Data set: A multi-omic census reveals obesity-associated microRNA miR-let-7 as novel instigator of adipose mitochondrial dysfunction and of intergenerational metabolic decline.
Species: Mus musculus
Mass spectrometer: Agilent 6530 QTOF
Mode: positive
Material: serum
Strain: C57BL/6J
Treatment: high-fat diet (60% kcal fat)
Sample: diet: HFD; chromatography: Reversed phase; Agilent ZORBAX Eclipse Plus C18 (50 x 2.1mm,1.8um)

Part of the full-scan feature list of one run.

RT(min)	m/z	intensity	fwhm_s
5.36	785.305	7.7e2	3
5.37	200.126	1.8e3	3
5.37	395.150	8.4e2	7
5.38	813.361	1.3e3	2
5.38	407.190	1.0e3	2
5.38	116.069	1.1e3	3
5.39	808.406	1.8e3	2
5.39	404.711	2.3e3	3
5.39	346.129	1.3e3	2
5.39	101.077	7.0e2	3
5.40	426.721	1.2e3	2
5.40	182.982	1.0e3	10
5.40	549.201	1.5e3	4
5.40	158.002	1.4e3	17
5.40	262.237	8.0e2	1
5.40	418.183	6.8e2	3
5.41	252.157	2.8e3	2
5.41	212.163	1.4e3	2
5.41	395.146	9.5e2	9
5.41	171.147	8.2e2	2
5.41	230.176	2.0e3	2
5.44	133.085	2.8e3	2
5.44	77.039	2.5e3	2
5.44	272.186	8.4e2	2
5.44	89.059	1.2e3	3
5.45	122.060	2.0e3	1
5.45	140.069	8.3e2	6
5.45	615.266	7.0e2	2
5.46	844.924	8.4e2	2
5.47	253.045	1.2e3	2
5.47	505.187	8.8e2	3
5.47	345.054	7.5e2	2
5.48	304.028	2.0e3	2
5.49	793.337	1.1e3	2
5.49	77.039	3.1e3	6
5.49	105.044	7.0e2	6
5.50	103.054	6.8e2	2
5.51	202.143	3.1e3	2
5.51	314.211	1.1e3	2
5.51	258.134	4.1e3	2
5.51	263.089	3.5e3	1
5.51	241.109	2.3e3	2
5.52	205.087	1.5e3	2
5.53	190.085	2.5e3	2
5.53	147.080	1.0e3	7
5.53	130.064	8.5e2	2
5.53	103.052	7.8e2	5
5.54	207.065	1.6e3	2
5.55	122.057	2.1e3	9
5.55	200.237	1.6e3	2
5.55	483.200	6.8e2	6
5.56	221.083	4.0e3	2
5.56	102.127	6.9e2	4
5.56	203.070	1.1e3	2
5.59	373.125	9.8e2	3
5.60	491.285	3.8e3	2
5.61	395.165	3.9e3	2
5.61	101.075	6.8e2	2
5.62	573.271	2.8e3	2
5.62	535.310	1.4e3	2
5.62	300.288	1.2e3	1
5.62	617.293	9.8e2	2
5.62	434.239	4.2e3	2
5.62	358.127	4.1e3	2
5.62	601.321	2.6e3	2
5.62	374.100	1.4e3	1
5.62	359.125	7.9e2	2
5.63	640.390	3.8e3	2
5.63	439.188	1.8e3	3
5.63	336.158	9.5e2	3
5.64	478.265	2.7e3	2
5.64	684.418	1.3e3	2
5.64	483.212	1.2e3	2
5.64	249.114	9.7e2	3
5.64	367.177	1.2e3	4
5.64	419.316	8.0e2	7
5.65	235.097	2.4e3	2
5.65	522.288	1.1e3	3
5.65	527.233	8.7e2	3
5.65	132.100	7.2e2	5
5.66	146.982	1.9e3	3
5.66	143.034	1.1e3	31
5.66	483.203	9.4e2	8
5.66	169.121	2.0e3	3
5.66	109.099	9.1e2	2
5.66	81.521	7.4e2	3
5.67	527.225	8.3e2	11
5.67	101.074	7.5e2	2
5.67	121.167	7.1e2	2
5.68	314.305	1.3e3	2
5.68	149.021	1.4e3	2
5.69	406.202	4.1e3	2
5.69	125.986	1.3e3	38
5.69	425.218	8.4e2	3
5.70	249.110	8.7e2	7
5.70	130.156	7.0e2	5
5.72	230.248	3.5e3	2
5.72	89.507	1.5e3	13
5.72	455.222	8.3e2	2
5.72	143.035	1.0e3	3
5.72	151.111	8.9e2	9
5.73	147.079	1.1e3	2
5.73	290.269	3.5e3	2
5.75	342.166	9.7e2	3
5.75	167.015	7.2e2	5
5.75	255.159	7.1e2	3
5.76	185.115	8.0e2	7
5.76	437.185	7.2e2	3
5.76	316.283	6.8e2	2
5.77	114.066	1.4e3	20
5.77	223.988	7.0e2	2
5.78	320.186	2.8e3	4
5.78	227.125	7.7e2	2
5.80	140.068	2.1e3	30
5.80	200.236	2.1e3	2
5.80	288.182	7.8e2	3
5.80	136.052	7.3e2	3
5.82	293.135	9.6e2	6
5.82	381.184	9.0e2	3
5.82	332.208	9.9e2	1
5.82	223.170	9.2e2	2
5.83	167.011	7.2e2	6
5.84	263.129	6.9e2	3
5.84	141.958	2.9e3	40
5.84	182.983	1.7e3	34
5.84	943.990	1.1e3	19
5.84	332.206	1.1e3	7
5.84	376.228	1.1e3	4
5.85	272.259	2.0e3	4
5.85	276.160	1.7e3	2
5.85	337.172	7.3e2	2
5.86	214.253	1.8e3	3
5.87	381.189	1.1e3	7
5.87	249.111	7.2e2	5
5.87	299.113	1.0e3	2
5.87	106.085	9.1e2	4
5.87	242.287	7.8e2	2
5.87	366.168	6.9e2	1
5.88	381.248	2.3e3	3
5.88	320.187	1.1e3	2
5.90	175.076	7.2e2	1
5.92	684.166	1.0e3	2
5.92	451.192	1.5e3	5
5.92	223.988	9.3e2	14
5.92	614.182	8.6e2	2
5.92	156.042	7.5e2	15
5.92	145.983	7.5e2	11
5.93	136.049	9.2e2	29
5.94	274.194	1.5e3	2
5.95	114.068	1.1e3	9
5.95	420.310	1.1e3	5
5.95	98.984	8.2e2	3
5.95	81.521	8.0e2	11
5.96	274.142	3.2e3	2
5.97	575.138	1.1e3	2
5.97	442.301	7.6e2	3
5.97	537.186	6.8e2	3
5.98	213.146	1.6e3	2
5.98	515.204	1.4e3	5
5.98	559.170	3.8e3	4
5.99	339.179	1.6e3	2
5.99	299.186	9.6e2	2
5.99	537.191	8.5e2	5
5.99	302.140	1.9e3	3
6.01	404.227	2.6e3	2
6.01	448.249	1.5e3	3
6.02	365.163	1.6e3	3
6.02	368.207	1.0e3	4
6.02	132.101	7.8e2	3
6.02	369.208	7.2e2	4
6.02	360.200	3.5e3	2
6.03	360.203	3.0e3	3
6.03	258.279	1.4e3	2
6.03	114.065	1.1e3	6
6.03	263.128	3.1e3	2
6.03	559.222	1.4e3	2
6.03	581.210	1.3e3	3
6.03	271.155	7.5e2	9
6.04	250.178	3.1e3	4
6.04	228.195	3.0e3	4
6.04	318.299	1.2e3	2
6.04	97.969	7.4e2	5
6.04	619.168	1.6e3	4
6.04	130.158	9.7e2	7
6.05	106.086	9.0e2	22
6.05	272.154	1.0e3	3
6.06	321.139	8.4e2	2
6.06	251.127	8.1e2	2
6.06	395.197	7.7e2	2
6.07	274.145	1.8e3	2
6.07	342.371	1.5e3	4
6.07	663.194	1.4e3	4
6.07	178.122	7.1e2	8
6.07	625.239	1.3e3	3
6.07	620.285	1.1e3	3
6.08	272.252	1.4e3	2
6.08	923.013	2.3e3	85
6.09	301.077	1.3e3	2
6.09	943.999	8.3e2	5
6.10	664.306	7.3e2	5
6.10	222.170	4.2e3	2
6.10	691.247	3.3e3	3
6.10	270.314	2.5e3	3
6.10	243.100	1.5e3	2
6.11	109.100	1.3e3	2
6.11	300.288	1.0e3	4
6.11	735.274	1.1e3	3
6.11	121.168	9.3e2	2
6.13	121.140	1.6e3	3
6.13	426.321	1.6e3	3
6.13	355.264	1.3e3	2
6.14	195.174	2.7e3	2
6.14	177.164	1.6e3	2
6.14	341.359	1.4e3	8
6.14	182.982	1.3e3	7
6.14	374.317	7.8e2	3
6.14	261.151	1.4e3	4
6.14	239.164	1.2e3	2
6.14	293.139	7.9e2	6
6.15	366.238	1.0e3	3
6.15	198.183	7.3e2	2
6.16	409.234	7.9e2	4
6.16	342.370	2.9e3	3
6.16	118.086	1.5e3	33
6.17	219.136	1.0e3	2
6.18	271.154	7.3e2	3
6.19	121.168	9.7e2	2
6.19	305.164	6.8e2	2
6.20	255.161	3.0e3	2
6.20	442.302	1.1e3	3
6.20	277.151	7.3e2	1
6.21	136.053	7.1e2	5
6.21	217.107	7.6e2	9
6.23	276.159	1.4e3	2
6.23	409.223	1.3e3	4
6.24	503.143	1.0e3	3
6.24	495.203	1.4e3	2
6.25	261.146	2.5e3	5
6.25	351.211	7.2e2	2
6.26	487.170	9.9e2	2
6.26	241.181	8.5e2	2
6.27	479.227	1.9e3	7
6.28	114.066	1.3e3	16
6.28	228.270	1.1e3	3
6.29	330.336	1.2e3	2
6.29	263.131	1.4e3	3
6.29	130.159	1.2e3	15
6.29	391.209	8.2e2	3
6.29	421.314	7.5e2	4
6.30	195.174	1.4e3	2
6.30	156.041	8.0e2	15
6.30	262.148	1.1e3	2
6.31	558.423	7.0e2	7
6.31	393.309	3.8e3	2
6.31	279.158	1.8e3	6
6.32	223.988	1.1e3	13
6.32	121.170	1.0e3	11
6.32	943.991	9.5e2	11
6.33	125.987	7.3e2	6
6.34	249.110	1.1e3	4
6.34	249.206	3.9e3	3
6.34	309.132	2.6e3	3
6.35	304.178	1.2e3	3
6.35	205.144	7.9e2	9
6.35	136.049	7.5e2	11
6.35	342.373	2.6e3	2
6.36	172.170	1.5e3	2
6.37	402.240	2.6e3	3
6.37	367.211	2.1e3	2
6.37	403.238	7.6e2	3
6.37	327.215	7.1e2	2
6.38	263.129	2.1e3	3
6.38	345.227	1.6e3	2
6.38	114.067	1.5e3	26
6.38	264.267	1.1e3	2
6.38	184.985	7.7e2	15
6.39	178.122	7.9e2	12
6.39	382.262	7.9e2	2
6.39	333.204	7.1e2	2
6.40	439.210	2.0e3	6
6.40	90.507	8.0e2	4
6.40	182.981	1.1e3	4
6.40	130.157	1.0e3	4
6.40	147.075	8.6e2	3
6.41	222.183	1.4e3	2
6.41	487.168	1.3e3	5
6.41	418.280	7.9e2	8
6.42	311.188	2.7e3	2
6.42	137.132	1.3e3	3
6.42	178.117	1.2e3	3
6.42	223.989	1.0e3	4
6.42	217.113	8.4e2	3
6.42	332.331	4.2e3	2
6.42	452.202	1.4e3	2
6.43	473.133	2.6e3	3
6.43	227.198	1.6e3	2
6.43	493.236	1.1e3	4
6.43	360.344	8.4e2	2
6.43	570.423	8.2e2	2
6.43	605.217	8.8e2	2
6.43	482.363	8.3e2	4
6.43	335.215	7.3e2	4
6.44	482.369	9.3e2	3
6.44	526.391	9.1e2	3
6.45	145.076	1.1e3	2
6.45	493.242	9.6e2	8
6.46	425.151	3.2e3	2
6.46	468.308	1.5e3	3
6.46	275.167	9.2e2	4
6.46	438.341	8.4e2	2
6.46	443.298	7.4e2	9
6.46	147.982	7.1e2	3
6.46	217.122	3.5e3	3
6.47	279.095	8.7e2	2
6.47	351.212	7.4e2	4
6.47	205.143	6.8e2	9
6.48	121.140	1.8e3	26
6.48	360.341	1.7e3	2
6.48	71.050	8.4e2	1
6.48	332.329	6.9e2	2
6.49	404.256	9.3e2	3
6.49	423.231	7.5e2	2
6.50	274.272	6.8e2	11
6.50	943.991	1.3e3	15
6.50	100.156	9.8e2	21
6.50	106.086	6.8e2	8
6.51	227.126	2.0e3	13
6.51	473.141	8.4e2	5
6.52	340.358	1.1e3	16
6.52	335.217	8.5e2	20
6.52	406.207	7.0e2	4
6.52	297.243	7.6e2	3
6.53	195.137	1.1e3	2
6.53	518.329	9.1e2	3
6.53	512.339	8.7e2	2
6.53	518.323	7.9e2	2
6.54	256.300	2.8e3	37
6.54	333.205	6.8e2	4
6.55	507.256	1.3e3	5
6.55	523.236	9.6e2	5
6.55	508.264	8.7e2	4
6.55	362.334	8.5e2	4
6.55	360.338	2.7e3	3
6.55	217.105	8.6e2	3
6.55	332.328	7.4e2	2
6.56	305.173	2.2e3	3
6.56	521.259	8.8e2	3
6.56	559.231	7.2e2	3
6.56	283.191	1.4e3	3
6.56	293.174	1.3e3	3
6.56	122.092	1.1e3	4
6.56	352.341	1.0e3	8
6.57	471.177	1.5e3	4
6.57	559.223	9.7e2	3
6.57	342.375	8.4e2	8
6.57	487.166	1.3e3	2
6.57	121.168	8.9e2	2
6.57	413.276	7.4e2	6
6.58	309.135	8.9e2	6
6.58	147.076	7.1e2	4
6.59	481.244	1.0e3	3
6.59	226.953	7.6e2	10
6.59	360.351	1.9e3	3
6.60	145.118	7.0e2	5
6.61	486.188	8.5e2	2
6.61	494.323	2.4e3	5
6.61	516.306	7.8e2	5
6.62	293.173	1.1e3	3
6.62	457.159	7.5e2	6
6.62	191.178	1.4e3	4
6.62	443.303	8.6e2	7
6.62	205.146	7.8e2	2
6.62	135.118	7.0e2	3
6.63	209.189	3.5e3	4
6.63	457.272	2.8e3	15
6.63	100.184	7.0e2	5
6.63	312.363	1.2e3	2
6.63	147.983	1.0e3	14
6.63	285.141	1.0e3	2
6.63	516.313	8.1e2	4
6.64	329.227	7.4e2	4
6.64	859.606	1.9e3	18
6.64	100.156	1.2e3	6
6.64	136.050	7.5e2	8
6.65	121.140	1.7e3	17
6.65	487.172	8.5e2	2
6.66	121.171	9.0e2	8
6.66	147.073	7.5e2	4
6.66	395.252	9.9e2	4
6.66	274.275	7.6e2	2
6.66	526.302	7.5e2	3
6.67	158.963	7.6e2	4
6.67	338.237	1.6e3	2
6.68	297.240	1.2e3	2
6.68	354.218	8.8e2	2
6.68	545.344	8.6e2	2
6.68	285.203	7.8e2	4
6.68	486.191	3.0e3	3
6.68	217.106	1.2e3	13
6.68	566.318	9.4e2	1
